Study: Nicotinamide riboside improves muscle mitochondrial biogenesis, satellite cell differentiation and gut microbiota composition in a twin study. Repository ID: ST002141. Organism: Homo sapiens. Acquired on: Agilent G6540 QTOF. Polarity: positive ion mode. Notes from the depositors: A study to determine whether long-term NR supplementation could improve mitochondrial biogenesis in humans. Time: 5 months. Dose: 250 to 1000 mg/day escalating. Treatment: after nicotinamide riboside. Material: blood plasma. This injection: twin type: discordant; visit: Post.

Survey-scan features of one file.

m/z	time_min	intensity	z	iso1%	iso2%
295.210	10.44	6.9e2	-	-	-
143.118	10.44	6.6e2	-	-	-
196.126	10.45	7.6e2	-	-	-
229.198	10.45	4.2e2	-	-	-
157.169	10.46	5.1e2	-	-	-
145.983	10.46	4.1e2	-	-	-
214.181	10.46	4.1e2	-	-	-
309.225	10.47	7.3e2	-	-	-
165.112	10.48	8.6e2	-	-	-
279.162	10.49	4.9e2	-	-	-
369.387	10.49	4.4e2	-	-	-
90.935	10.50	4.0e2	-	-	-
225.132	10.51	8.0e2	-	-	-
199.127	10.51	4.5e2	-	-	-
182.139	10.51	4.4e2	-	-	-
115.086	10.51	3.9e2	-	-	-
222.113	10.52	1.1e3	-	-	-
197.128	10.52	4.0e2	-	-	-
312.240	10.53	3.9e2	-	-	-
178.107	10.53	3.7e2	-	-	-
196.151	10.54	4.8e2	-	-	-
322.284	10.54	4.6e2	-	-	-
235.002	10.55	6.2e2	-	-	-
111.091	10.55	4.2e2	-	-	-
422.325	10.55	4.2e2	-	-	-
237.170	10.56	1.1e3	-	-	-
437.346	10.56	1.1e3	-	-	-
256.175	10.56	6.8e2	-	-	-
114.091	10.56	6.0e2	-	-	-
123.055	10.56	5.2e2	-	-	-
150.125	10.56	4.7e2	-	-	-
372.347	10.56	4.2e2	-	-	-
281.196	10.57	7.1e2	-	-	-
310.225	10.57	5.1e2	-	-	-
295.212	10.58	1.3e3	-	-	-
124.040	10.58	4.3e2	-	-	-
152.098	10.58	4.0e2	-	-	-
199.127	10.59	6.2e2	-	-	-
279.159	10.59	6.0e2	-	-	-
676.679	10.59	3.9e2	-	-	-
181.135	10.59	3.8e2	-	-	-
240.181	10.60	4.8e2	-	-	-
223.216	10.60	4.0e2	-	-	-
251.185	10.61	8.8e2	-	-	-
309.228	10.61	7.1e2	-	-	-
223.154	10.62	1.1e3	-	-	-
104.071	10.62	5.4e2	-	-	-
59.049	10.62	4.7e2	-	-	-
237.169	10.63	1.1e3	-	-	-
237.232	10.63	9.4e2	-	-	-
384.403	10.63	8.5e2	-	-	-
419.316	10.63	6.1e2	-	-	-
393.290	10.63	5.8e2	-	-	-
90.935	10.64	3.7e2	-	-	-
229.199	10.65	7.4e2	-	-	-
364.337	10.65	5.5e2	-	-	-
316.320	10.65	3.8e2	-	-	-
145.076	10.67	7.4e2	-	-	-
600.467	10.67	3.8e2	-	-	-
708.510	10.69	2.0e3	1	53	-
168.123	10.69	1.6e3	-	-	-
707.488	10.69	7.3e2	-	-	-
196.152	10.69	5.1e2	-	-	-
282.279	10.69	4.8e2	-	-	-
110.059	10.69	4.0e2	-	-	-
209.138	10.70	7.8e2	-	-	-
780.636	10.70	6.7e2	1	42	-
563.469	10.70	5.1e2	-	-	-
768.631	10.71	5.3e2	-	-	-
395.167	10.71	5.0e2	-	-	-
714.588	10.72	4.8e2	-	-	-
172.956	10.73	6.5e2	-	-	-
593.594	10.73	4.9e2	-	-	-
794.648	10.73	4.5e2	-	-	-
143.999	10.73	4.4e2	-	-	-
282.282	10.73	4.3e2	-	-	-
522.598	10.74	6.4e2	-	-	-
784.668	10.74	4.1e2	-	-	-
594.600	10.75	4.7e2	-	-	-
698.592	10.75	4.3e2	-	-	-
756.630	10.75	4.0e2	-	-	-
308.292	10.76	1.2e3	-	-	-
147.055	10.76	4.2e2	-	-	-
123.088	10.79	4.7e2	-	-	-
251.188	10.79	4.1e2	-	-	-
226.162	10.80	1.1e3	-	-	-
309.297	10.80	5.0e2	-	-	-
285.295	10.81	5.0e2	-	-	-
279.157	10.81	3.8e2	-	-	-
223.987	10.82	5.2e2	-	-	-
794.721	10.83	5.6e2	-	-	-
700.628	10.86	9.2e2	1	48	-
834.757	10.86	5.1e2	-	-	-
821.742	10.86	4.9e2	-	-	-
208.171	10.86	4.6e2	-	-	-
123.092	10.86	4.5e2	-	-	-
684.609	10.86	4.0e2	-	-	-
454.373	10.86	3.8e2	-	-	-
683.597	10.87	6.8e2	-	-	-
796.736	10.87	5.3e2	-	-	-
820.735	10.87	4.7e2	-	-	-
768.704	10.87	4.3e2	-	-	-
226.157	10.88	6.7e2	-	-	-
340.350	10.88	5.4e2	-	-	-
796.728	10.88	5.2e2	-	-	-
823.755	10.88	4.9e2	-	-	-
848.770	10.89	5.5e2	1	68	-
808.735	10.89	5.0e2	-	-	-
351.327	10.89	4.6e2	-	-	-
364.311	10.89	4.0e2	-	-	-
628.501	10.89	3.9e2	-	-	-
358.090	10.90	6.1e2	-	-	-
394.165	10.90	4.8e2	-	-	-
211.087	10.90	4.3e2	-	-	-
138.055	10.90	3.8e2	-	-	-
824.765	10.91	4.3e2	1	71	-
391.340	10.92	5.0e2	-	-	-
874.784	10.92	4.2e2	-	-	-
89.059	10.92	4.2e2	-	-	-
239.147	10.93	7.1e2	-	-	-
297.245	10.93	5.8e2	-	-	-
902.815	10.93	5.4e2	1	81	-
849.770	10.93	4.2e2	-	-	-
876.797	10.93	3.8e2	-	-	-
659.511	10.93	3.8e2	-	-	-
469.390	10.94	6.2e2	-	-	-
243.133	10.94	5.9e2	-	-	-
107.069	10.94	5.9e2	-	-	-
822.758	10.94	5.0e2	-	-	-
172.095	10.94	4.6e2	-	-	-
183.103	10.94	4.3e2	-	-	-
601.471	10.94	4.0e2	-	-	-
193.142	10.95	3.8e2	-	-	-
234.097	10.98	4.0e2	-	-	-
606.388	10.99	5.1e2	-	-	-
528.433	10.99	4.3e2	-	-	-
498.400	11.00	4.5e2	-	-	-
117.101	11.01	1.3e3	-	-	-
710.202	11.01	5.9e2	-	-	-
391.347	11.01	5.0e2	-	-	-
326.342	11.01	4.2e2	-	-	-
372.347	11.02	6.6e2	-	-	-
137.071	11.02	6.2e2	-	-	-
334.308	11.02	5.6e2	-	-	-
110.060	11.02	4.9e2	-	-	-
294.208	11.02	4.1e2	-	-	-
123.055	11.03	7.8e2	-	-	-
392.289	11.03	4.4e2	-	-	-
400.305	11.03	3.9e2	-	-	-
391.339	11.04	6.4e2	-	-	-
257.222	11.04	6.2e2	-	-	-
676.677	11.04	5.1e2	1	37	-
230.177	11.04	4.2e2	-	-	-
282.279	11.05	1.1e3	-	-	-
606.389	11.05	7.2e2	-	-	-
124.039	11.05	5.3e2	-	-	-
223.988	11.05	4.7e2	-	-	-
454.377	11.05	4.4e2	-	-	-
178.121	11.05	4.3e2	-	-	-
615.486	11.06	6.2e2	-	-	-
429.340	11.06	5.9e2	-	-	-
336.274	11.06	4.2e2	-	-	-
216.195	11.06	4.1e2	-	-	-
72.045	11.07	9.0e2	-	-	-
149.023	11.07	5.7e2	-	-	-
290.284	11.07	5.2e2	-	-	-
605.388	11.08	2.3e3	-	-	-
364.308	11.08	5.5e2	-	-	-
694.492	11.08	3.7e2	-	-	-
356.314	11.09	5.1e2	-	-	-
601.467	11.09	4.1e2	-	-	-
251.186	11.10	6.2e2	-	-	-
138.101	11.10	4.4e2	-	-	-
388.256	11.10	4.0e2	-	-	-
258.205	11.10	3.9e2	-	-	-
358.094	11.11	1.1e3	-	-	-
234.099	11.11	6.4e2	-	-	-
133.085	11.11	5.2e2	-	-	-
107.070	11.11	4.3e2	-	-	-
349.295	11.11	3.9e2	-	-	-
211.170	11.12	6.9e2	-	-	-
147.055	11.12	5.4e2	-	-	-
350.294	11.12	5.1e2	-	-	-
352.320	11.12	4.4e2	-	-	-
760.578	11.12	4.4e2	-	-	-
572.459	11.12	3.8e2	-	-	-
380.297	11.12	3.7e2	-	-	-
557.446	11.13	6.7e2	1	53	-
318.026	11.13	4.1e2	-	-	-
325.202	11.14	8.3e2	-	-	-
319.284	11.14	5.5e2	-	-	-
311.185	11.14	5.1e2	-	-	-
224.128	11.15	6.3e2	-	-	-
347.315	11.16	7.4e2	-	-	-
145.076	11.16	5.7e2	-	-	-
111.055	11.16	4.8e2	-	-	-
262.254	11.17	8.1e2	-	-	-
245.193	11.17	5.6e2	-	-	-
629.500	11.17	4.7e2	-	-	-
645.495	11.17	4.4e2	-	-	-
